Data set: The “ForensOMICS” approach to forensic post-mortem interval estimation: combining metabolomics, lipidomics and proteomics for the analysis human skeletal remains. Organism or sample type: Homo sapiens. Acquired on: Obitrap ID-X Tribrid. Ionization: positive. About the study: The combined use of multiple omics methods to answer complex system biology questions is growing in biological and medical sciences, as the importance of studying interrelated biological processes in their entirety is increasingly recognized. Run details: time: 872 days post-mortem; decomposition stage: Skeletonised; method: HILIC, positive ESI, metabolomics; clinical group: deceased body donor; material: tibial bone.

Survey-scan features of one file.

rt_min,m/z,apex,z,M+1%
2.93,265.1900,1.2e5,-,-
2.93,425.3001,1.1e5,-,-
2.93,901.6247,1.1e5,-,-
2.93,784.4873,1.1e5,-,-
2.93,638.9706,1.1e5,-,-
2.93,468.3881,1.1e5,-,-
2.93,389.2567,1.1e5,-,-
2.93,139.1224,1.1e5,-,-
2.93,264.1584,1.0e5,-,-
2.93,393.2092,1.0e5,-,-
2.93,298.1617,1.0e5,-,-
2.93,923.6353,9.6e4,-,-
2.93,207.0733,9.6e4,-,-
2.93,351.2370,9.4e4,-,-
2.93,817.6411,9.2e4,-,-
2.93,533.8405,8.9e4,-,-
2.93,268.1533,8.8e4,-,-
2.93,423.2737,8.6e4,-,-
2.93,622.4384,8.3e4,-,-
2.93,358.2580,8.1e4,-,-
2.93,524.3724,8.1e4,-,-
2.93,555.8536,8.1e4,-,-
2.93,616.9574,8.0e4,-,-
2.93,466.3147,7.6e4,-,-
2.93,394.2577,7.6e4,-,-
2.93,729.5891,7.5e4,-,-
2.93,255.2057,7.4e4,-,-
2.93,444.3308,7.4e4,-,-
2.93,323.2038,7.2e4,-,-
2.93,360.2738,7.0e4,-,-
2.93,253.1539,6.9e4,-,-
2.93,274.2730,6.8e4,-,-
2.93,267.2058,6.6e4,-,-
2.93,921.6887,6.2e4,-,-
2.93,392.2427,5.9e4,-,-
2.93,614.4824,5.6e4,-,-
2.94,625.7268,5.0e5,-,-
2.94,173.4578,4.9e5,-,-
2.94,224.1273,4.7e5,-,-
2.94,173.4622,3.6e5,-,-
2.94,284.2210,3.1e5,-,-
2.94,929.5730,2.5e5,1,66
2.94,166.0857,2.4e5,-,-
2.94,167.0809,2.1e5,-,-
2.94,277.1900,1.6e5,-,-
2.94,362.2316,1.6e5,-,-
2.94,242.0991,1.4e5,-,-
2.94,185.0914,1.3e5,-,-
2.94,202.1067,9.9e4,-,-
2.94,357.2736,9.4e4,-,-
2.94,342.2631,9.3e4,-,-
2.94,367.2581,8.9e4,-,-
2.94,423.7754,7.5e4,-,-
2.94,152.0700,6.7e4,-,-
2.94,280.0959,5.4e4,-,-
2.94,296.2293,5.4e4,-,-
2.94,377.3258,5.4e4,-,-
2.95,160.0962,9.7e4,-,-
2.96,494.8106,2.5e5,-,-
2.96,338.1952,7.0e4,-,-
2.96,184.9849,5.0e4,-,-
2.96,213.1226,5.0e4,-,-
2.97,222.1118,1.4e5,-,-
2.97,385.2195,1.0e5,-,-
2.97,455.3117,9.2e4,-,-
2.97,228.1951,7.9e4,-,-
2.97,286.1752,5.5e4,-,-
2.98,626.0613,4.6e5,3,63
2.98,372.2741,4.4e5,1,27
2.98,316.2472,3.1e5,1,22
2.98,497.3575,1.3e5,-,-
2.98,220.1325,8.9e4,-,-
2.98,641.4056,7.5e4,-,-
2.98,486.3414,7.5e4,-,-
2.98,170.0959,5.1e4,-,-
2.98,321.2164,3.9e4,-,-
2.99,267.1307,4.7e5,-,-
2.99,316.2836,4.5e5,-,-
2.99,640.4023,4.1e5,3,116
2.99,655.0778,3.1e5,3,91
2.99,242.1743,2.8e5,-,-
2.99,267.1695,2.6e5,1,29
2.99,670.0879,1.7e5,-,-
2.99,214.1221,1.7e5,-,-
2.99,951.5866,1.6e5,2,62
2.99,309.2050,1.1e5,-,-
2.99,684.4279,1.1e5,-,-
2.99,666.4207,9.1e4,-,-
2.99,973.5993,8.7e4,2,102
2.99,670.4221,7.9e4,-,-
2.99,344.2787,7.9e4,-,-
2.99,272.2212,6.9e4,-,-
2.99,627.0646,6.8e4,-,-
2.99,521.3339,6.3e4,-,-
2.99,540.4456,5.9e4,-,-
2.99,209.1279,5.8e4,-,-
2.99,685.0974,5.3e4,-,-
2.99,108.0803,5.0e4,-,-
2.99,374.2898,4.9e4,-,-
2.99,331.0011,4.4e4,-,-
2.99,166.1221,4.3e4,-,-
2.99,384.2739,4.2e4,-,-
2.99,305.1564,3.9e4,-,-
3.00,229.1903,3.5e5,-,-
3.00,216.1012,1.4e5,-,-
3.00,371.2538,1.1e5,-,-
3.00,513.3520,8.5e4,-,-
3.00,237.1478,8.4e4,-,-
3.00,291.1945,4.5e4,-,-
3.01,225.1227,1.2e5,-,-
3.01,197.1278,1.0e5,-,-
3.01,242.1492,8.4e4,-,-
3.01,217.1047,5.2e4,-,-
3.02,273.2164,2.1e5,-,-
3.02,669.7533,1.6e5,1,25
3.02,129.1382,9.8e4,-,-
3.02,275.1746,5.0e4,-,-
3.02,251.1746,4.9e4,-,-
3.02,311.2416,4.6e4,-,-
3.02,995.6134,3.8e4,-,-
3.03,167.0786,3.9e5,-,-
3.03,159.1123,2.8e5,-,-
3.03,294.2166,1.6e5,-,-
3.03,684.7630,7.3e4,-,-
3.03,146.0937,4.4e4,-,-
3.04,182.0806,4.5e4,-,-
3.05,300.2524,7.5e4,-,-
3.06,288.2524,1.2e5,-,-
3.07,202.1795,4.5e5,-,-
3.07,236.1637,2.7e5,-,-
3.07,371.3264,2.5e5,-,-
3.07,703.5729,1.9e5,1,36
3.07,239.1746,1.7e5,-,-
3.07,156.1126,1.5e5,-,-
3.07,248.1637,1.3e5,-,-
3.07,225.1590,1.1e5,-,-
3.07,243.1695,9.8e4,-,-
3.07,296.2294,6.7e4,-,-
3.07,363.2636,6.4e4,-,-
3.07,699.1037,6.4e4,3,72
3.07,313.1851,5.8e4,-,-
3.07,245.1488,5.7e4,-,-
3.07,227.1747,4.9e4,-,-
3.07,212.1639,4.7e4,-,-
3.07,383.2902,4.5e4,-,-
3.07,501.3814,4.1e4,-,-
3.08,158.0806,1.1e5,-,-
3.08,173.0237,8.5e4,-,-
3.08,340.2587,8.4e4,-,-
3.08,216.1951,4.6e4,-,-
3.09,133.0313,4.7e5,-,-
3.09,151.0418,1.6e5,-,-
3.09,260.2212,1.3e5,-,-
3.09,343.2584,1.1e5,-,-
3.09,353.2427,1.1e5,-,-
3.09,858.6000,7.6e4,-,-
3.09,193.0966,7.2e4,-,-
3.09,449.2000,6.8e4,-,-
3.09,420.2212,6.6e4,-,-
3.09,387.2375,6.2e4,-,-
3.09,411.2847,6.2e4,-,-
3.09,510.3047,6.1e4,-,-
3.09,355.1970,6.0e4,-,-
3.09,612.4257,5.7e4,-,-
3.09,321.2163,5.4e4,-,-
3.09,923.6360,5.1e4,-,-
3.09,690.9943,5.0e4,-,-
3.09,499.3726,4.9e4,-,-
3.09,397.2690,4.8e4,-,-
3.09,452.3937,4.7e4,-,-
3.09,651.1199,4.5e4,-,-
3.09,372.2233,4.4e4,-,-
3.09,269.2102,4.4e4,-,-
3.09,369.2264,4.4e4,-,-
3.09,400.3049,3.9e4,-,-
3.09,351.2154,3.9e4,-,-
3.10,622.3624,1.9e5,-,-
3.10,325.1861,1.7e5,-,-
3.10,136.1116,1.7e5,-,-
3.10,154.0970,9.2e4,-,-
3.10,211.1071,8.2e4,-,-
3.10,710.4146,7.9e4,-,-
3.10,341.2426,5.9e4,-,-
3.10,222.1151,5.6e4,-,-
3.10,268.1646,4.8e4,-,-
3.11,462.3053,1.2e5,-,-
3.11,300.1545,1.0e5,-,-
3.11,348.2161,8.3e4,-,-
3.11,250.1429,8.1e4,-,-
3.11,238.1793,7.1e4,-,-
3.11,172.0963,5.2e4,-,-
3.11,309.1525,4.3e4,-,-
3.12,507.2411,3.2e5,1,34
3.12,578.3365,2.0e5,1,25
3.12,167.0809,1.6e5,-,-
3.12,427.2176,1.1e5,-,-
3.12,385.2694,9.6e4,-,-
3.12,362.2530,9.5e4,-,-
3.12,666.3890,9.4e4,1,41
3.12,265.1152,8.0e4,-,-
3.12,240.1950,6.8e4,-,-
3.12,754.4409,5.5e4,-,-
3.12,270.1441,4.8e4,-,-
3.12,472.2755,4.6e4,-,-
3.12,197.0373,4.5e4,-,-
3.12,161.0915,3.3e5,-,-
3.12,183.0734,2.4e5,-,-
3.12,180.1013,2.2e5,-,-
3.12,100.0753,1.5e5,-,-
3.12,153.0653,8.6e4,-,-
3.12,408.2512,6.5e4,-,-
3.12,296.1595,4.5e4,-,-
3.12,502.3729,4.4e4,-,-
3.12,356.2058,4.3e4,-,-
3.12,130.0858,4.2e4,-,-
3.12,446.3104,4.2e4,-,-
3.12,399.2230,4.1e4,-,-
3.12,263.1746,4.0e4,-,-
3.13,490.2848,3.8e5,1,22
3.13,241.1903,2.7e5,-,-
3.13,534.3106,2.4e5,1,33
3.13,210.1118,1.5e5,-,-
3.13,326.2316,1.5e5,-,-
3.13,358.2581,1.3e5,-,-
3.13,419.3150,8.5e4,-,-
3.13,149.0626,7.9e4,-,-
3.13,367.2583,5.3e4,-,-
3.13,244.1899,4.6e4,-,-
3.13,230.2107,4.5e4,-,-
3.13,184.1074,4.0e4,-,-
3.13,314.2316,3.9e4,-,-
3.13,351.2271,3.8e4,-,-
3.14,284.1232,1.0e5,-,-
3.14,529.2231,7.5e4,-,-
3.14,122.0960,7.4e4,-,-
3.14,110.0596,7.3e4,-,-
3.14,149.0704,7.3e4,-,-
3.14,506.3912,7.1e4,-,-
3.14,288.1909,7.0e4,-,-
3.14,270.2055,6.6e4,-,-
3.14,350.0928,6.0e4,-,-
3.14,251.1997,5.9e4,-,-
3.14,199.1071,3.9e4,-,-
3.14,394.2577,3.8e4,-,-
3.15,159.0759,3.2e5,-,-
3.15,224.0999,9.5e4,-,-
3.15,115.1225,9.0e4,-,-
3.15,464.3723,4.7e4,-,-
3.15,204.1336,4.0e4,-,-
3.16,446.2587,5.0e5,1,19
3.16,167.1537,3.9e5,-,-
3.16,306.2054,1.8e5,-,-
3.16,268.1535,1.6e5,-,-
3.16,267.2059,1.2e5,-,-
3.16,196.0962,1.1e5,-,-
3.16,181.0577,1.0e5,-,-
3.16,474.2898,1.0e5,-,-
3.16,168.0649,9.8e4,-,-
3.16,452.2773,9.7e4,-,-
3.16,299.1704,8.7e4,-,-
3.16,201.9751,7.1e4,-,-
3.16,150.1272,7.0e4,-,-
3.16,307.2005,6.3e4,-,-
3.16,256.1323,6.3e4,-,-
3.16,729.5898,5.5e4,-,-
3.16,208.0961,5.0e4,-,-
3.16,338.1952,4.8e4,-,-
3.16,266.1741,4.6e4,-,-
3.16,416.2998,4.4e4,-,-
3.16,125.1069,4.3e4,-,-
3.16,283.2007,3.9e4,-,-
3.17,430.2638,1.1e5,2,49
3.17,292.2108,8.7e4,-,-
3.17,496.3030,7.6e4,-,-
3.17,314.1703,6.9e4,-,-
3.17,317.2424,5.6e4,-,-
3.17,282.2055,5.1e4,-,-
3.18,402.2327,4.3e5,-,-
3.18,160.1326,1.0e5,-,-
3.18,518.3157,6.3e4,-,-
3.18,866.0960,4.0e4,-,-
3.18,445.2872,3.8e4,-,-
3.19,651.1193,4.9e4,-,-
3.19,452.7786,4.1e4,-,-
3.19,211.1435,3.9e4,-,-
3.20,128.0701,5.2e4,-,-
3.21,237.1589,2.2e5,-,-
3.21,636.7783,8.9e4,-,-
3.21,403.2360,8.3e4,-,-
3.21,369.2745,5.7e4,-,-
3.21,297.2274,5.1e4,-,-
3.21,722.5075,5.1e4,-,-
3.21,228.1950,4.8e4,-,-
3.21,965.7138,4.4e4,-,-
3.21,537.5339,4.1e4,-,-
3.22,358.2065,3.8e5,1,17
3.22,259.2007,2.1e5,-,-
3.22,340.2111,2.0e5,1,22
3.22,194.1169,1.9e5,-,-
3.22,215.1747,1.4e5,-,-
3.22,341.1802,1.3e5,-,-
3.22,336.2159,1.2e5,-,-
3.22,144.1014,7.2e4,-,-
3.22,540.3289,7.1e4,-,-
3.22,407.1889,6.9e4,-,-
3.22,133.0855,5.2e4,-,-
3.22,708.5102,4.1e4,-,-
3.22,572.9320,4.1e4,-,-
3.22,888.1087,4.1e4,-,-
3.22,369.3475,4.0e4,-,-
3.23,410.1704,2.2e5,1,27
3.23,385.2073,9.1e4,-,-
3.23,386.2381,6.5e4,-,-
3.23,554.3920,4.1e4,-,-
3.24,363.1619,1.3e5,-,-
3.24,339.2271,8.8e4,-,-
3.24,123.0469,6.2e4,-,-
3.24,627.4349,3.9e4,-,-
3.25,352.2312,1.8e5,-,-
3.25,128.1429,1.4e5,-,-
3.25,270.2167,1.1e5,-,-
3.25,297.1800,9.4e4,-,-
3.25,562.3415,7.5e4,-,-
3.25,261.1589,7.1e4,-,-
3.25,227.2111,6.9e4,-,-
3.25,297.2163,6.3e4,-,-
3.25,553.0190,5.2e4,-,-
3.25,416.3002,4.3e4,-,-
3.25,169.0327,4.2e4,-,-
3.26,539.3826,9.9e4,-,-
3.26,250.1154,9.5e4,-,-
3.26,281.2215,6.4e4,-,-
3.26,211.1071,5.5e4,-,-
3.26,584.3553,4.6e4,-,-
3.26,229.1903,4.5e4,-,-
3.27,229.1540,1.8e5,-,-
3.27,201.1592,1.6e5,-,-
3.27,222.1482,1.1e5,-,-
3.27,449.2114,7.5e4,-,-
3.27,330.2266,6.7e4,-,-
3.27,342.2116,6.0e4,-,-
3.27,228.1336,5.6e4,-,-
3.27,147.0759,5.3e4,-,-
3.27,196.1075,4.6e4,-,-
3.27,140.0701,4.0e4,-,-
3.28,214.1180,3.0e5,-,-
3.28,169.0966,2.5e5,-,-
3.28,252.0738,6.9e4,-,-
3.28,923.6357,5.2e4,-,-
3.28,564.2650,4.9e4,-,-
3.29,129.0654,2.3e5,-,-
3.29,259.1757,8.2e4,-,-
3.29,287.2321,6.0e4,-,-
3.29,498.2552,4.0e4,-,-
3.30,297.1535,1.9e5,-,-
3.30,314.1801,1.8e5,-,-
3.30,338.1313,8.1e4,-,-
3.30,238.1430,7.5e4,-,-
3.30,606.3680,4.5e4,-,-
3.31,319.1355,2.2e5,-,-
3.31,285.2164,1.5e5,1,15
3.31,178.1334,1.1e5,-,-
3.31,316.1495,5.9e4,-,-
3.31,169.0755,5.9e4,-,-
3.31,436.1795,5.6e4,-,-
3.31,594.9450,5.3e4,-,-
3.31,171.1123,5.1e4,-,-
3.31,232.1899,4.6e4,-,-
3.31,666.4666,4.0e4,-,-
3.31,217.1984,4.0e4,-,-
3.31,446.3106,3.9e4,-,-
3.32,225.1591,4.2e5,1,14
3.32,319.2007,6.8e4,-,-
3.32,271.2008,6.7e4,-,-
3.32,305.1562,4.3e4,-,-
3.32,211.1434,2.0e5,-,-
3.33,216.1951,2.9e5,-,-
3.33,344.2424,1.3e5,-,-
3.33,166.0857,7.9e4,-,-
3.33,427.2291,7.6e4,-,-
3.33,295.2006,7.4e4,-,-
3.33,321.1526,5.7e4,-,-
3.33,250.9993,5.5e4,-,-
3.33,333.2625,5.2e4,-,-
3.33,511.3263,4.9e4,-,-
3.33,495.3154,4.6e4,-,-
3.33,157.0967,4.6e4,-,-
3.33,650.3939,3.8e4,-,-
3.33,427.3771,3.8e4,-,-
3.34,253.1274,2.6e5,1,11
3.34,256.1899,1.4e5,1,25
3.34,298.1850,1.3e5,-,-
3.34,234.1481,7.0e4,-,-
3.34,240.2315,4.5e4,-,-
3.34,666.1291,3.9e4,-,-
3.35,276.1069,5.2e5,1,11
3.35,343.2948,4.1e5,1,31
3.35,298.0887,3.9e5,1,12
3.35,321.1645,1.2e5,-,-
3.35,196.0962,1.0e5,-,-
